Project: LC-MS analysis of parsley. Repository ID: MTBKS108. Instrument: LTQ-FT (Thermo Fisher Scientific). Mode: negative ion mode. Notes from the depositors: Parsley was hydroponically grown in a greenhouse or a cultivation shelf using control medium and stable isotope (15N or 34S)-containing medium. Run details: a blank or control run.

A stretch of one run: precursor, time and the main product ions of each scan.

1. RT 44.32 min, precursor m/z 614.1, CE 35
strong (>30%): 567.9 571.1 595.6 597.9 601.0
medium (5-30%): 476.3 529.0 554.3 590.9 605.8

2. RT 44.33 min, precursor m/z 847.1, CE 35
strong (>30%): 781.3 801.6 803.0 808.7
medium (5-30%): 282.9 389.2 407.1 591.5 722.6 800.6 811.9 824.5 828.9

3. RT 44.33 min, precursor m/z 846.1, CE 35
strong (>30%): 828.4
medium (5-30%): 789.8 799.5 837.1

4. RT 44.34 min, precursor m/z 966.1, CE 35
strong (>30%): 806.2 948.4
medium (5-30%): 313.2 907.0 909.1 922.2 951.8

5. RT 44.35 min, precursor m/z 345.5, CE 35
strong (>30%): 301.0 327.1
medium (5-30%): 132.8 271.2 283.3 299.3 300.1 301.9 308.6 310.1 317.0 325.2 328.1 329.5

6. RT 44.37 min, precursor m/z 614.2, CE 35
strong (>30%): 501.7 561.3 567.7 569.0 571.1 580.2 583.6 584.7 590.9 596.6 597.7 600.7
medium (5-30%): 517.9 595.0

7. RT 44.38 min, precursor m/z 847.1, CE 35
strong (>30%): 518.5 788.9 792.8 800.9 810.9 818.8 828.9 840.0
medium (5-30%): 366.2 783.9 812.3

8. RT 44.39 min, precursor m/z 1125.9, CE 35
strong (>30%): 1125.1

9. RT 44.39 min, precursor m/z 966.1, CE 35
strong (>30%): 806.3 897.2
medium (5-30%): 828.1 902.2 938.0 938.8 943.9
weak (<5%): 920.9

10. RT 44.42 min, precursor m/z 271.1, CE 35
strong (>30%): 225.1
medium (5-30%): 252.9
weak (<5%): 227.3

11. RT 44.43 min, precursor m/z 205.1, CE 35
strong (>30%): 187.1
weak (<5%): 189.1

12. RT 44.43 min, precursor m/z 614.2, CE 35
strong (>30%): 440.6 523.9 557.9 567.2 590.7 595.7 604.5
medium (5-30%): 270.2 529.0 539.9 540.5 546.6 558.8 567.8

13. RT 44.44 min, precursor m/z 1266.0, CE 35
strong (>30%): 681.7 1105.8 1245.9
medium (5-30%): 598.0 1106.4 1226.2

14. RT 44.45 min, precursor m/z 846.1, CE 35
strong (>30%): 558.7 695.9 700.0 799.9 810.1 822.5
medium (5-30%): 827.9

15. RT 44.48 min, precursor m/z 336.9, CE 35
strong (>30%): 190.9 292.9
medium (5-30%): 146.9 262.9

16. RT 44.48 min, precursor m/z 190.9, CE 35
strong (>30%): 146.9

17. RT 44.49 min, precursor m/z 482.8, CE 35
strong (>30%): 336.9
medium (5-30%): 190.9 437.0 438.7
weak (<5%): 464.9

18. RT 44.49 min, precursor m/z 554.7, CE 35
strong (>30%): 480.7
medium (5-30%): 408.9 498.6 510.8
weak (<5%): 464.3 492.7

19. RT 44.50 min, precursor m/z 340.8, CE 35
strong (>30%): 295.0 296.8 322.9
medium (5-30%): 312.8
weak (<5%): 250.8 340.9

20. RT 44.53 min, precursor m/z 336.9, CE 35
strong (>30%): 191.0 292.9
medium (5-30%): 146.8 262.9
weak (<5%): 291.0 319.1

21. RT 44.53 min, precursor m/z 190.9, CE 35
strong (>30%): 146.9

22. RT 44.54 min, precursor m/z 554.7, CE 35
strong (>30%): 480.9 508.4 518.2
medium (5-30%): 408.9 465.8 470.6 487.3 498.6 506.9 510.0 510.7 523.9 550.7 554.6

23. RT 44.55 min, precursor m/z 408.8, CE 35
strong (>30%): 261.1 290.2 311.0 313.1 321.3 340.7 362.3 363.1 365.0 372.2 387.8 390.1 390.9
medium (5-30%): 292.9

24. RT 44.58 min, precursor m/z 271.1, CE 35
strong (>30%): 225.2
medium (5-30%): 253.0

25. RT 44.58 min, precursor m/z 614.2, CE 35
strong (>30%): 334.4 440.8 468.9 518.2 546.1 552.0 567.7 570.8 577.8 598.6 605.7
medium (5-30%): 485.5 552.9 595.9

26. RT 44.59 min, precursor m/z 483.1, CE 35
strong (>30%): 268.7 319.5 339.1 387.1 388.2 393.2 398.0 416.2 437.2 438.8 447.0 465.2 467.3 474.8

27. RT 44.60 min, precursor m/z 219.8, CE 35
strong (>30%): 201.1 202.1
weak (<5%): 203.1

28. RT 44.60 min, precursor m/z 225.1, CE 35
strong (>30%): 207.1
weak (<5%): 179.0

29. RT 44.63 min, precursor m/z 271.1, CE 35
strong (>30%): 225.2
medium (5-30%): 252.9
weak (<5%): 227.0

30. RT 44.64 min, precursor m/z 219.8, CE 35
strong (>30%): 201.0 202.0
weak (<5%): 175.0 182.2 203.2

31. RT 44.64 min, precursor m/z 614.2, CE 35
strong (>30%): 553.3 570.8 590.4 596.1 597.1
medium (5-30%): 395.2 526.4 567.6 568.2 583.0 595.2 612.0 613.8

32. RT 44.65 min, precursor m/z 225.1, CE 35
strong (>30%): 207.0

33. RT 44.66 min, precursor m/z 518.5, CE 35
strong (>30%): 360.1 371.4 457.2 472.1 478.8 482.3 500.8
medium (5-30%): 454.9 458.1 459.9 475.2 480.2 489.0 500.0

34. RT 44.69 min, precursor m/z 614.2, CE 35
strong (>30%): 429.7 541.9 559.8 568.0 595.3 596.0 605.3
medium (5-30%): 347.2 553.2 569.1 594.1

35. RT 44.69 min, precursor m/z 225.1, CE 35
strong (>30%): 207.0
weak (<5%): 179.0

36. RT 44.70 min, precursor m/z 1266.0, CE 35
strong (>30%): 1006.2 1116.0
medium (5-30%): 1106.1

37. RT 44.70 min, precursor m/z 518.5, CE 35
strong (>30%): 429.9 472.2 473.3 495.3 499.8 509.6
medium (5-30%): 271.9 400.2 431.0 435.3 445.0 450.0 474.3 503.7

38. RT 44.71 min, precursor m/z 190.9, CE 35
strong (>30%): 146.8
medium (5-30%): 173.0
weak (<5%): 69.0

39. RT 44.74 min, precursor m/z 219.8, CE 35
strong (>30%): 201.1 202.0
weak (<5%): 175.1 219.9

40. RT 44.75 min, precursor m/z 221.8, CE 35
strong (>30%): 203.3 204.0
medium (5-30%): 163.8 176.0 176.8 177.8 204.9 221.8
weak (<5%): 164.9

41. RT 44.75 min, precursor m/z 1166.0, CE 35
strong (>30%): 1006.3
medium (5-30%): 806.1 906.4
weak (<5%): 1119.9 1166.0

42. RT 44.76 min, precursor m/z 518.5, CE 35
strong (>30%): 392.4 431.1 472.0 474.0 482.3 498.0 499.7 518.2
medium (5-30%): 221.2 372.3 450.0 473.0 490.3 501.0

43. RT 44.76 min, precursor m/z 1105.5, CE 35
strong (>30%): 794.0 995.7 1057.7 1086.1 1088.1
medium (5-30%): 995.1 1090.3

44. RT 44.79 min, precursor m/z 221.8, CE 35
strong (>30%): 203.7
medium (5-30%): 222.1
weak (<5%): 175.0 177.7 194.2 205.3

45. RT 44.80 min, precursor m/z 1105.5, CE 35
strong (>30%): 865.4 894.2 1006.2 1058.3 1066.0 1084.9 1086.0

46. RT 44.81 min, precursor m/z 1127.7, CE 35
strong (>30%): 812.2 1040.6
medium (5-30%): 1106.6

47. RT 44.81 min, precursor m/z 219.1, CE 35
strong (>30%): 201.1
medium (5-30%): 202.0
weak (<5%): 175.0 182.9

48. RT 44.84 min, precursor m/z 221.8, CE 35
strong (>30%): 203.8
medium (5-30%): 177.0 201.3 202.8 205.0
weak (<5%): 150.8 160.2 178.0 181.0 185.9 222.0

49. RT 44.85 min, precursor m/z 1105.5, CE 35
strong (>30%): 744.4 1068.8 1086.1
medium (5-30%): 1029.4 1082.8

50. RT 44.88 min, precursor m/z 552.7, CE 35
strong (>30%): 464.2 506.2 507.0 508.0 516.1 521.0 525.2 530.1 543.7
medium (5-30%): 220.8 342.0 479.2 508.8 524.6

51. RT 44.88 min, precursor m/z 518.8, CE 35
strong (>30%): 219.0 359.2 423.2 472.4 475.2 496.1 499.1 501.1
medium (5-30%): 323.5 370.8 419.2 432.4 447.0 509.5

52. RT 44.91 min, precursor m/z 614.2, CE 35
strong (>30%): 480.4 567.9 576.2 577.7 591.5 595.7 605.0
medium (5-30%): 422.4 488.2 550.4 585.8 587.7 596.3 597.1

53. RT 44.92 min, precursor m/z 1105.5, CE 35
strong (>30%): 1086.2
medium (5-30%): 643.8 743.9 1095.9 1105.8

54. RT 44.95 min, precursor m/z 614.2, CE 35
strong (>30%): 518.0 568.0 595.7 597.0 613.9
medium (5-30%): 423.5 428.3 543.0 550.2 551.9 569.1 585.0
weak (<5%): 552.9

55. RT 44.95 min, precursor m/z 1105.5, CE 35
strong (>30%): 578.4 1062.2 1086.0 1090.3 1105.9
medium (5-30%): 844.3 963.3

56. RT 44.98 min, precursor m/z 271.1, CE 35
strong (>30%): 225.1
medium (5-30%): 253.1
weak (<5%): 191.1 227.1 252.5

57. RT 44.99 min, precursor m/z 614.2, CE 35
strong (>30%): 559.0 568.0 573.0 591.1 596.0 613.9
medium (5-30%): 346.0 447.3 489.7 534.8 546.6 551.4 554.1 577.7

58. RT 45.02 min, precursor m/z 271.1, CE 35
strong (>30%): 225.0
medium (5-30%): 253.0
weak (<5%): 227.1

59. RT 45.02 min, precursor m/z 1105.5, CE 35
strong (>30%): 651.7 1086.3
medium (5-30%): 743.8 876.2 886.6 1024.1 1026.9 1059.4 1087.2

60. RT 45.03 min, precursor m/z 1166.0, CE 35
strong (>30%): 1006.2 1148.0
medium (5-30%): 1076.5 1134.4
